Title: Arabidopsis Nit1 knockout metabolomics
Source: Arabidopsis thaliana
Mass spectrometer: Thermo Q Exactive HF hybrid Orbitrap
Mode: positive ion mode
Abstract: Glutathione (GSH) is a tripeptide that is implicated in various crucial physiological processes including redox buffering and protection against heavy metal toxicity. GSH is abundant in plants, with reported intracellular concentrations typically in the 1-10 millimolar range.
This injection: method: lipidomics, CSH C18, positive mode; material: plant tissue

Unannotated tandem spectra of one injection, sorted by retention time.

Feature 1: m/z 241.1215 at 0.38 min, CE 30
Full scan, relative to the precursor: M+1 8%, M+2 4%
- STRONG: 196.0641
- WEAK: 215.1384

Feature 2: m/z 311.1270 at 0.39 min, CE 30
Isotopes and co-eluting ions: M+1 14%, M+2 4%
- STRONG: 116.0707	196.0641
- MEDIUM: 70.0653

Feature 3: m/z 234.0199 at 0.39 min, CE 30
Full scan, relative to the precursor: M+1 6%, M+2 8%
- STRONG: 234.0201
- WEAK: 213.6774

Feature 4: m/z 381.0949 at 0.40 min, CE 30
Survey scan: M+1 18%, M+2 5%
- STRONG: 332.0457	291.1245	176.8537	274.2752	274.3138	226.9055

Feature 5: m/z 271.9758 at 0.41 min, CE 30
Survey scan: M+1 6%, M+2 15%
- STRONG: 271.9759
- WEAK: 110.0604	219.2749	79.0560	76.0623

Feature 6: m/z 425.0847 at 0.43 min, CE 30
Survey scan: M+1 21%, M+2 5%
- STRONG: 425.0862
- MEDIUM: 263.0317

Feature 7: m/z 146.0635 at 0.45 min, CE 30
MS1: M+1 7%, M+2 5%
- STRONG: 146.0615	101.0421
- MEDIUM: 82.0653

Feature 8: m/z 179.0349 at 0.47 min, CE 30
- STRONG: 115.0410	114.0374
- MEDIUM: 71.9904	120.0563
- WEAK: 72.9937	119.0528	179.0386

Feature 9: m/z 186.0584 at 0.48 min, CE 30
- STRONG: 186.0585
- MEDIUM: 130.1593
- WEAK: 106.0653	168.0480	74.0966

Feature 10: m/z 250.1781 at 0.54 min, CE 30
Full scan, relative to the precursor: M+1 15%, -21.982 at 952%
- STRONG: 250.1781
- WEAK: 250.1169

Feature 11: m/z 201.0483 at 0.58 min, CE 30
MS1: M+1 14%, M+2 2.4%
- STRONG: 201.0483
- WEAK: 201.0038	201.0830	201.0919

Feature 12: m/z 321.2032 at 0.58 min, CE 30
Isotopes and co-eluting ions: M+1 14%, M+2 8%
- STRONG: 88.1122
- WEAK: 88.0757

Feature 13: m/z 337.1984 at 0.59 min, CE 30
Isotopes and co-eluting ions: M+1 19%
- STRONG: 337.1985
- WEAK: 293.1721

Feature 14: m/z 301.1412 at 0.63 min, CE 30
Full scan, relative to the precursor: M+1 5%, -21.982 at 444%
- STRONG: 301.1439
- WEAK: 106.0654	172.0762	97.0600	73.1029

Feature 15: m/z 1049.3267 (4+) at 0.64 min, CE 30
- STRONG: 866.3724	70.0653	120.0810	86.0966	183.1495	211.1442	72.0809	360.1226	928.8742	1238.2041	1392.7913	1103.6179	1030.0836	867.3743	1237.7102	367.2343	929.2084	1238.7045

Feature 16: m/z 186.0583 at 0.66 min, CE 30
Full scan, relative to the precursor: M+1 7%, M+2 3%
- STRONG: 186.0584
- WEAK: 106.0653	168.0479	93.0575

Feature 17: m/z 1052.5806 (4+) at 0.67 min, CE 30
- STRONG: 880.3880	190.0536	120.0810	1238.2034	70.0653	86.0966	211.1443	928.8746	183.1495	1392.7942	1103.1212	1237.7140	72.0810	1103.6217	374.1381	928.5431	1029.5847	1392.2916

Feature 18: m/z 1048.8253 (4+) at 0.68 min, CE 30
- STRONG: 866.3724	120.0810	70.0653	211.1445	1238.2040	928.8753	86.0966	360.1229	183.1495	929.2039	1392.7910	1103.6173	867.3727	72.0809	1103.1184	1030.0876	1029.5853
- MEDIUM: 1237.7115

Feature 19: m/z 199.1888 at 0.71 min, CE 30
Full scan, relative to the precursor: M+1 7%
- STRONG: 199.1890
- WEAK: 74.0964	143.0860	84.9598

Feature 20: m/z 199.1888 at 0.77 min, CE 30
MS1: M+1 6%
- STRONG: 199.1890
- WEAK: 74.0965	84.9601

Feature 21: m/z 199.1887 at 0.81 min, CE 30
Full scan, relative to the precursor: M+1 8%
- STRONG: 199.1890
- WEAK: 74.0965	84.9599	83.0857

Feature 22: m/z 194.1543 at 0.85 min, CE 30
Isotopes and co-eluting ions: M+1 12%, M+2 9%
- STRONG: 194.1541
- WEAK: 135.0442	98.0600	104.0706

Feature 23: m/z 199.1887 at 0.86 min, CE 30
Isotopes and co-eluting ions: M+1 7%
- STRONG: 199.1889
- WEAK: 74.0964	84.9598

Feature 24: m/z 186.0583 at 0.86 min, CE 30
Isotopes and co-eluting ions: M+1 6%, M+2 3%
- STRONG: 186.0583
- WEAK: 106.0653	168.0477	93.0574

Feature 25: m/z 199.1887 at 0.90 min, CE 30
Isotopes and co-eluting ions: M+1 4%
- STRONG: 199.1890
- WEAK: 74.0965	84.9597	100.0758

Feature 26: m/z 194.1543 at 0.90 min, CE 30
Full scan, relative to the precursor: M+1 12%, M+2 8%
- STRONG: 194.1541
- WEAK: 135.0443	104.0707	98.0602

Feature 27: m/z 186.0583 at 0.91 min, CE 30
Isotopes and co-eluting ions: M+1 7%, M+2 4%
- STRONG: 186.0583
- WEAK: 106.0653	168.0479	93.0575

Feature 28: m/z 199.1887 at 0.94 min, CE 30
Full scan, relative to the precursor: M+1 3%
- STRONG: 199.1889
- WEAK: 74.0966	84.9600	83.0857

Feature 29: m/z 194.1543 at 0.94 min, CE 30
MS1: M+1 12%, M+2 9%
- STRONG: 194.1541
- WEAK: 135.0442	104.0707	98.0601

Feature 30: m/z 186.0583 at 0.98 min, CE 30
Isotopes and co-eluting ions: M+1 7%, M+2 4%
- STRONG: 186.0583
- WEAK: 106.0653	168.0478	93.0574

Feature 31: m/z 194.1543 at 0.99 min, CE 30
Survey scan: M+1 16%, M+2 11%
- STRONG: 194.1542
- WEAK: 135.0441	98.0601	104.0706

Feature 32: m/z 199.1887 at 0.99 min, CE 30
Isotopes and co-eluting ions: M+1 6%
- STRONG: 199.1890
- WEAK: 74.0967

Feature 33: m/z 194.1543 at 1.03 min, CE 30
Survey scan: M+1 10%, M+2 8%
- STRONG: 194.1543
- WEAK: 135.0442	98.0603	104.0708	138.0913

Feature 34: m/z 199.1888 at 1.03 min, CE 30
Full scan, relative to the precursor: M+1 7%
- STRONG: 199.1890
- WEAK: 74.0965

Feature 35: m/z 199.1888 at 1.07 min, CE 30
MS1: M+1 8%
- STRONG: 199.1891
- WEAK: 74.0967	100.0756	84.9598

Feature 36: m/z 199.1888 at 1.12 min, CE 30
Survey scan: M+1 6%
- STRONG: 199.1889
- WEAK: 74.0965	84.9598

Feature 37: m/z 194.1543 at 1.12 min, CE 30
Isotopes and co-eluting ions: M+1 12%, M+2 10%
- STRONG: 194.1542
- WEAK: 135.0445	98.0603	104.0709

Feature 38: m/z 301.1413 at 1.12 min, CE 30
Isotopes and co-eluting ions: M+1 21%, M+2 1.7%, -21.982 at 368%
- STRONG: 301.1433
- WEAK: 106.0644	219.9832	236.7851

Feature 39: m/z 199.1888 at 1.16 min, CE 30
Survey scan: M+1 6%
- STRONG: 199.1890
- WEAK: 74.0967

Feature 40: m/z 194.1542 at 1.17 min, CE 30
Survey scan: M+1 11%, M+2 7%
- STRONG: 194.1542
- WEAK: 135.0442	104.0706	98.0602

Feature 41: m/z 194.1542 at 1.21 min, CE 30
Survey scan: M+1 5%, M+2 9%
- STRONG: 194.1542
- WEAK: 135.0444	98.0604	104.0705

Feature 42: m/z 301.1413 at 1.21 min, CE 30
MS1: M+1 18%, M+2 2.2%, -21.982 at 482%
- STRONG: 301.1415
- WEAK: 218.2641

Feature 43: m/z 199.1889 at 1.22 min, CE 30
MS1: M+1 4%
- STRONG: 199.1890
- WEAK: 74.0966	100.0756

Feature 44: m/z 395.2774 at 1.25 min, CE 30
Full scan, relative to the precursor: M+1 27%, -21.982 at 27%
- STRONG: 395.2773
- WEAK: 219.2214

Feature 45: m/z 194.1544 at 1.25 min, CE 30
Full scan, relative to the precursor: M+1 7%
- STRONG: 194.1542
- WEAK: 135.0442	104.0705	98.0601	129.0731

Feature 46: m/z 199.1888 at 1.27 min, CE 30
- STRONG: 199.1890
- WEAK: 74.0965

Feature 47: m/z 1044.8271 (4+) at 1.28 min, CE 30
- STRONG: 866.3727	120.0810	923.5448	70.0653	1230.2101	86.0966	211.1443	1384.7958	183.1495	72.0809	360.1224	923.8745	1230.7042	1095.6233	867.3770	1385.2950	1229.7180
- MEDIUM: 367.2341

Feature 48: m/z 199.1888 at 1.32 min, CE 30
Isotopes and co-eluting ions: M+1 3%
- STRONG: 199.1890
- WEAK: 74.0964

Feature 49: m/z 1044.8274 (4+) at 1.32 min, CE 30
- STRONG: 866.3726	120.0810	70.0653	86.0966	923.5446	211.1444	183.1495	72.0809	1230.1962	360.1229	923.8739	1384.7974	867.3739	1095.6226	1385.2971	1229.7124	1230.6989	923.2167

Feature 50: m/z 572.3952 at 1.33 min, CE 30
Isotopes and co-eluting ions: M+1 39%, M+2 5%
- STRONG: 88.1123
- WEAK: 88.0760	133.1013	304.2084

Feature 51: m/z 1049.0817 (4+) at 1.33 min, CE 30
- STRONG: 190.0536	70.0653	120.0811	211.1446	880.3876	86.0966	1230.2117	183.1495	1230.7053	72.0810	1384.7944	923.5442	923.8755	1385.2930	1095.6232	1229.7115	881.3895	367.2348

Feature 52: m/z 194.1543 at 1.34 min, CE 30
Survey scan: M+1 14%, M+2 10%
- STRONG: 194.1542
- WEAK: 135.0443	98.0601	104.0706

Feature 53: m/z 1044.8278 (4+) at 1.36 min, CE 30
- STRONG: 866.3727	1230.1981	923.5445	1384.7976	923.8750	120.0810	1230.6990	1385.2983	211.1446	70.0653	1229.7122	923.2174	1095.6217	72.0810	86.0966	360.1228	867.3753	183.1496

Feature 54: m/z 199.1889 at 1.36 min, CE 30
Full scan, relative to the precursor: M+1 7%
- STRONG: 199.1890
- WEAK: 74.0967

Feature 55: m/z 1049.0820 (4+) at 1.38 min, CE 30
- STRONG: 70.0654	880.3862	120.0810	190.0538	86.0966	183.1497	211.1441	923.5443	923.8739	72.0810	1230.2023	1385.2998	1230.7145	1384.8241	1095.6204	310.2112	1096.1451	881.3846

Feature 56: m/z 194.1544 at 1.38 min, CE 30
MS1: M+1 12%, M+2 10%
- STRONG: 194.1542
- WEAK: 135.0443	98.0602	104.0705

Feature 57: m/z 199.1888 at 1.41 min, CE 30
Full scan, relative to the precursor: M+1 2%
- STRONG: 199.1890
- WEAK: 74.0965	100.0755

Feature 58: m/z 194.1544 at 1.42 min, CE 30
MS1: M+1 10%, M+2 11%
- STRONG: 194.1542
- WEAK: 135.0444	104.0707	98.0600

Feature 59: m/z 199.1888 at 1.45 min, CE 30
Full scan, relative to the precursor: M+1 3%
- STRONG: 199.1891
- WEAK: 74.0966	115.0754

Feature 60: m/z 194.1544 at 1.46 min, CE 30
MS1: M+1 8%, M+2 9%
- STRONG: 194.1542
- WEAK: 135.0443	104.0705	98.0601

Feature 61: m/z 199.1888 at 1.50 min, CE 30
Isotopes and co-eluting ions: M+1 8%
- STRONG: 199.1890
- WEAK: 74.0968

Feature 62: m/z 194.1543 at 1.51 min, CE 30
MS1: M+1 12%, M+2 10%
- STRONG: 194.1542
- WEAK: 135.0442	104.0711	98.0602	129.0733

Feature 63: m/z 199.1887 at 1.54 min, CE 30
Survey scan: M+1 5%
- STRONG: 199.1890
- WEAK: 74.0966	100.0753

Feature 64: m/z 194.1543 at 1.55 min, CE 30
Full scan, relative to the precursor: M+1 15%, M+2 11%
- STRONG: 194.1542
- WEAK: 135.0443	98.0605	104.0704

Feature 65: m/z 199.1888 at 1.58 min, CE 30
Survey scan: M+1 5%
- STRONG: 199.1890
- WEAK: 111.1171	74.0966

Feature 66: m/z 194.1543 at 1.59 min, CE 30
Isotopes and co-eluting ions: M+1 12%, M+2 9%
- STRONG: 194.1542
- WEAK: 135.0441	104.0708	98.0600	129.0729

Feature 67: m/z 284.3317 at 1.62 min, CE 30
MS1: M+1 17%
- STRONG: 284.3316
- WEAK: 71.0845

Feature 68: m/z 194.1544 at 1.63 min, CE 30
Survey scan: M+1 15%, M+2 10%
- STRONG: 194.1543
- WEAK: 135.0444	104.0709	98.0602	129.0729

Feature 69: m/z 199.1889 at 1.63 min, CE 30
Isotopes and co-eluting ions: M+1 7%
- STRONG: 199.1890
- WEAK: 74.0966	100.0761

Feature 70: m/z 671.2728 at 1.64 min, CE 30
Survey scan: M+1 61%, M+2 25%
- STRONG: 551.1942
- WEAK: 629.2212	611.2186	569.2021	259.1704	551.2945	538.1808

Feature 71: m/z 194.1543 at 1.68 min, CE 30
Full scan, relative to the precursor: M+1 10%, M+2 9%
- STRONG: 194.1543
- WEAK: 135.0443	104.0706	98.0601	129.0729

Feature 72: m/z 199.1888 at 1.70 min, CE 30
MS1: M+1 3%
- STRONG: 199.1890
- WEAK: 74.0964	100.0757

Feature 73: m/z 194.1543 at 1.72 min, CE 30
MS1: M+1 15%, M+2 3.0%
- STRONG: 194.1542
- WEAK: 135.0441	104.0705	98.0601

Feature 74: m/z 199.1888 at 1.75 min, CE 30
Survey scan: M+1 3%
- STRONG: 199.1890
- WEAK: 74.0966	83.0857
